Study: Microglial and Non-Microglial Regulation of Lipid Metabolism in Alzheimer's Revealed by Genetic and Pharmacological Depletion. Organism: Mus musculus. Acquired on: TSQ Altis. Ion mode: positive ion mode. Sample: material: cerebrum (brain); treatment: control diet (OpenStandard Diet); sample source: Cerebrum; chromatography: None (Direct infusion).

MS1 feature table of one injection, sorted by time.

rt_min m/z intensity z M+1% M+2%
6.47 627.1 1.4e5 - - -
6.47 644.8 1.2e5 - - -
6.48 611.0 1.4e5 - - -
6.48 602.6 1.4e5 - - -
6.49 994.9 1.5e5 - - -
6.49 991.9 1.4e5 - - -
6.49 610.1 1.1e5 - - -
6.52 649.3 1.4e5 - - -
6.52 658.1 1.3e5 - - -
6.52 965.3 1.3e5 - - -
6.52 634.4 1.3e5 - - -
6.53 613.7 1.6e5 - - -
6.53 980.7 1.5e5 - - -
6.53 646.0 1.4e5 - - -
6.53 993.9 1.4e5 - - -
6.55 943.4 1.5e5 - - -
6.56 626.1 1.4e5 - - -
6.56 988.2 1.4e5 - - -
6.56 664.2 1.2e5 - - -
6.57 929.3 1.4e5 - - -
6.57 906.0 1.4e5 - - -
6.59 894.5 1.5e5 - - -
6.59 925.4 1.5e5 - - -
6.59 905.1 1.3e5 - - -
6.60 977.4 1.5e5 - - -
6.60 950.3 1.5e5 - - -
6.60 625.7 1.4e5 - - -
6.60 605.7 1.4e5 - - -
6.60 619.7 1.3e5 - - -
6.60 926.9 1.2e5 - - -
6.61 986.2 1.5e5 - - -
6.61 969.3 1.3e5 - - -
6.61 964.9 1.2e5 - - -
6.61 644.3 1.1e5 - - -
6.63 979.4 1.3e5 - - -
6.63 604.3 1.3e5 - - -
6.64 635.7 1.5e5 - - -
6.64 643.4 1.5e5 - - -
6.65 642.9 1.5e5 - - -
6.65 982.2 1.5e5 - - -
6.65 606.1 1.5e5 - - -
6.65 663.0 1.4e5 - - -
6.67 967.5 1.6e5 - - -
6.67 962.2 1.4e5 - - -
6.67 923.5 1.4e5 - - -
6.67 670.8 9.8e4 - - -
6.68 879.4 1.4e5 - - -
6.68 610.7 1.4e5 - - -
6.68 661.5 1.3e5 - - -
6.68 965.2 1.1e5 - - -
6.68 995.1 1.1e5 - - -
6.69 993.5 1.5e5 - - -
6.69 608.1 1.0e5 - - -
6.71 886.1 1.5e5 - - -
6.72 633.6 1.3e5 - - -
6.73 713.9 1.4e5 - - -
6.75 649.2 1.3e5 - - -
6.75 656.1 1.3e5 - - -
6.76 912.5 1.5e5 - - -
6.76 975.6 1.4e5 - - -
6.76 610.4 1.3e5 - - -
6.77 972.2 1.3e5 - - -
6.77 927.1 1.2e5 - - -
6.79 917.7 1.5e5 - - -
6.79 637.2 1.5e5 - - -
6.79 992.6 1.4e5 - - -
6.79 889.1 1.3e5 - - -
6.79 996.3 1.1e5 - - -
6.80 888.0 1.4e5 - - -
6.81 660.1 1.2e5 - - -
6.83 612.0 1.3e5 - - -
6.83 691.8 1.2e5 - - -
6.83 926.3 1.2e5 - - -
6.84 671.9 1.5e5 - - -
6.84 967.1 1.5e5 - - -
6.85 983.9 1.5e5 - - -
6.85 934.7 1.5e5 - - -
6.87 707.0 1.4e5 - - -
6.87 955.8 1.3e5 - - -
6.88 625.6 1.5e5 - - -
6.88 954.2 1.3e5 - - -
6.89 906.9 1.3e5 - - -
6.89 936.9 9.1e4 - - -
6.91 975.0 1.3e5 - - -
6.95 626.6 1.3e5 - - -
